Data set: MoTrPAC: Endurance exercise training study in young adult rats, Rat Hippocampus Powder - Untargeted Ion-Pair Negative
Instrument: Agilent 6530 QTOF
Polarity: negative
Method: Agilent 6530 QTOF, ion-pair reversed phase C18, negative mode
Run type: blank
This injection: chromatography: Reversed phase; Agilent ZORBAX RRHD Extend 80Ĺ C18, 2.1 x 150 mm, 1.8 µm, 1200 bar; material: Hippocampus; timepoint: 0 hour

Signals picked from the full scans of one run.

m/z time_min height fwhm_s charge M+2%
744.994 12.29 1.2e3 7 - -
705.979 12.29 1.2e3 7 - -
662.990 12.29 1.0e3 12 1 -
498.982 12.29 9.4e2 16 - -
632.964 12.29 8.7e2 8 - -
310.903 12.29 8.3e2 9 - -
341.000 12.29 5.6e2 10 - -
878.972 12.29 5.6e2 7 - -
209.949 12.29 5.4e2 8 - -
430.329 12.31 1.5e3 12 - -
381.011 12.31 1.5e3 7 - -
119.036 12.31 8.9e2 15 - -
574.971 12.31 7.9e2 5 - -
955.974 12.31 7.9e2 46 - -
546.017 12.31 7.8e2 10 - -
707.955 12.31 7.5e2 11 - -
667.625 12.31 7.3e2 53 - -
756.955 12.31 7.1e2 5 - -
501.958 12.31 6.9e2 13 - -
565.011 12.31 6.4e2 7 - -
723.956 12.31 6.2e2 6 - -
786.978 12.31 6.1e2 7 - -
727.644 12.31 6.0e2 22 - -
720.983 12.31 6.0e2 10 - -
219.978 12.33 1.2e3 9 - -
425.973 12.33 1.1e3 9 - -
217.003 12.33 1.1e3 9 - -
583.961 12.33 9.7e2 11 - -
262.976 12.33 8.5e2 10 - -
751.008 12.33 8.0e2 16 - -
468.961 12.33 7.6e2 24 - -
785.006 12.33 7.5e2 12 - -
680.962 12.33 6.0e2 4 - -
677.926 12.33 5.9e2 8 - -
301.980 12.33 5.7e2 10 - -
477.948 12.33 5.4e2 11 - -
422.998 12.34 1.4e3 11 - -
665.965 12.34 1.3e3 8 - -
550.965 12.34 1.0e3 19 - -
408.057 12.34 8.9e2 11 - -
704.977 12.34 7.2e2 10 - -
559.945 12.34 6.9e2 8 - -
753.984 12.34 6.6e2 21 - -
1154.659 12.34 6.1e2 12 - -
592.954 12.36 1.1e3 15 - -
829.970 12.36 6.8e2 9 - -
571.037 12.36 6.3e2 12 - -
805.980 12.36 5.6e2 11 - -
717.945 12.36 5.5e2 8 - -
507.975 12.38 1.1e3 23 - -
650.816 12.38 1.0e3 15 - -
586.934 12.38 9.0e2 10 - -
562.986 12.38 7.8e2 18 - -
984.705 12.39 6.1e2 8 - -
589.979 12.41 1.4e3 17 - -
795.971 12.43 5.4e2 12 - -
1094.080 12.44 1.1e3 9 - -
395.884 12.44 8.6e2 17 - -
1003.083 12.44 6.9e2 6 - -
924.128 12.46 1.2e3 11 - -
833.130 12.46 7.3e2 9 - -
655.042 12.46 6.6e2 10 - -
1088.065 12.48 8.1e2 7 - -
1179.055 12.48 6.8e2 9 - -
539.994 12.48 6.1e2 6 - -
598.971 12.48 5.9e2 5 - -
786.985 12.48 5.6e2 8 - -
565.837 12.49 9.6e2 18 - -
675.021 12.49 8.3e2 13 - -
819.005 12.51 5.9e2 9 - -
735.792 12.53 1.1e3 31 - -
820.770 12.53 1.0e3 23 - -
1009.105 12.53 7.1e2 13 - -
294.981 12.54 8.0e2 7 - -
749.062 12.54 6.1e2 7 - -
511.020 12.56 8.7e2 7 - -
747.033 12.56 6.3e2 5 - -
559.187 12.56 6.1e2 8 - -
474.980 12.56 6.0e2 6 - -
609.033 12.58 8.9e2 21 - -
905.748 12.59 9.5e2 37 - -
725.035 12.59 8.1e2 8 - -
681.054 12.59 6.1e2 17 - -
387.026 12.61 1.1e3 14 - -
1075.701 12.61 1.0e3 57 - -
721.054 12.61 8.4e2 7 - -
677.019 12.61 8.2e2 8 - -
1160.679 12.61 8.2e2 22 - -
715.038 12.61 7.8e2 7 - -
833.033 12.61 6.1e2 12 - -
773.047 12.61 5.9e2 8 - -
990.724 12.63 1.2e3 17 - -
656.061 12.63 6.0e2 7 - -
484.376 12.64 1.4e3 5 - -
587.017 12.64 9.6e2 10 - -
673.046 12.64 8.5e2 10 - -
653.034 12.64 6.5e2 14 - -
727.037 12.66 9.2e2 7 - -
1033.989 12.66 7.9e2 8 - -
513.992 12.66 7.7e2 21 - -
636.014 12.66 7.2e2 15 - -
131.946 12.66 6.8e2 15 - -
657.026 12.66 6.7e2 9 - -
745.017 12.66 6.5e2 9 - -
637.025 12.66 6.2e2 18 - -
591.047 12.66 5.5e2 11 - -
596.005 12.68 1.1e3 7 - -
577.031 12.71 9.7e2 11 - -
699.036 12.71 8.1e2 9 - -
659.036 12.71 7.9e2 14 - -
771.004 12.71 6.7e2 10 - -
761.046 12.71 5.8e2 6 - -
647.031 12.73 8.7e2 5 - -
701.039 12.73 7.1e2 10 - -
789.047 12.73 5.9e2 16 - -
726.040 12.73 5.5e2 9 - -
769.036 12.74 8.7e2 7 - -
727.020 12.74 8.0e2 10 - -
557.045 12.74 7.2e2 11 - -
581.042 12.74 6.2e2 11 - -
749.039 12.74 5.9e2 13 - -
665.049 12.78 7.5e2 8 - -
841.047 12.78 6.8e2 13 - -
763.039 12.78 5.9e2 8 - -
663.037 12.79 1.1e3 18 - -
827.020 12.79 5.5e2 18 - -
794.013 12.79 5.5e2 15 - -
474.236 12.81 1.6e3 6 - -
545.017 12.81 1.1e3 25 - -
689.033 12.81 1.0e3 5 - -
589.031 12.81 8.2e2 11 - -
783.055 12.81 8.1e2 6 - -
119.036 12.81 7.4e2 13 - -
787.043 12.81 7.1e2 5 - -
813.053 12.81 6.6e2 9 - -
797.037 12.81 6.5e2 10 - -
941.148 12.81 5.8e2 4 - -
511.023 12.83 1.2e3 12 - -
431.287 12.83 1.2e3 8 - -
741.049 12.83 1.1e3 9 - -
545.027 12.83 1.0e3 11 - -
143.992 12.83 8.2e2 8 - -
707.045 12.83 7.8e2 16 - -
631.028 12.83 7.7e2 13 - -
775.049 12.83 7.1e2 7 - -
141.017 12.83 6.6e2 11 - -
619.042 12.83 5.8e2 6 - -
718.019 12.83 5.8e2 11 - -
995.975 12.83 5.8e2 9 - -
425.338 12.84 1.2e3 11 - -
613.031 12.84 8.9e2 19 - -
617.043 12.84 8.8e2 15 - -
591.044 12.84 8.7e2 6 - -
377.190 12.84 8.7e2 11 - -
743.051 12.84 8.5e2 7 - -
785.031 12.84 7.7e2 13 - -
881.044 12.84 6.5e2 10 - -
585.021 12.86 1.1e3 16 - -
678.006 12.86 8.1e2 6 - -
589.986 12.86 6.2e2 4 - -
513.997 12.86 6.2e2 7 - -
326.990 12.86 6.2e2 9 - -
652.030 12.86 6.1e2 10 - -
395.150 12.86 5.5e2 15 - -
677.035 12.88 1.0e3 12 - -
635.046 12.88 1.0e3 6 - -
575.033 12.88 9.9e2 11 - -
809.026 12.88 9.5e2 10 - -
507.375 12.88 8.9e2 11 - -
565.041 12.88 8.2e2 10 - -
735.082 12.88 5.8e2 19 - -
695.025 12.89 1.4e3 18 - -
161.914 12.89 9.8e2 28 - -
739.036 12.89 9.2e2 16 - -
791.035 12.89 8.5e2 20 - -
605.021 12.89 8.3e2 9 - -
554.009 12.91 1.4e3 16 - -
721.038 12.91 1.3e3 9 - -
100.934 12.91 1.2e3 18 - -
595.037 12.91 9.7e2 10 - -
629.029 12.91 9.5e2 8 - -
737.042 12.91 9.1e2 8 - -
855.031 12.91 9.1e2 11 - -
735.029 12.91 8.6e2 10 - -
769.025 12.91 8.0e2 4 - -
423.005 12.91 6.2e2 4 - -
401.339 12.93 1.3e3 18 - -
831.045 12.93 1.1e3 14 - -
598.965 12.93 9.5e2 7 - -
939.025 12.93 7.1e2 8 - -
762.052 12.93 6.4e2 8 - -
727.029 12.94 1.5e3 14 - -
681.021 12.94 1.1e3 11 - -
679.023 12.94 1.1e3 7 - -
713.035 12.94 1.1e3 13 - -
701.049 12.94 1.1e3 8 - -
711.040 12.94 1.1e3 14 - -
587.021 12.94 9.7e2 6 - -
693.039 12.94 9.3e2 26 - -
561.037 12.94 8.5e2 19 - -
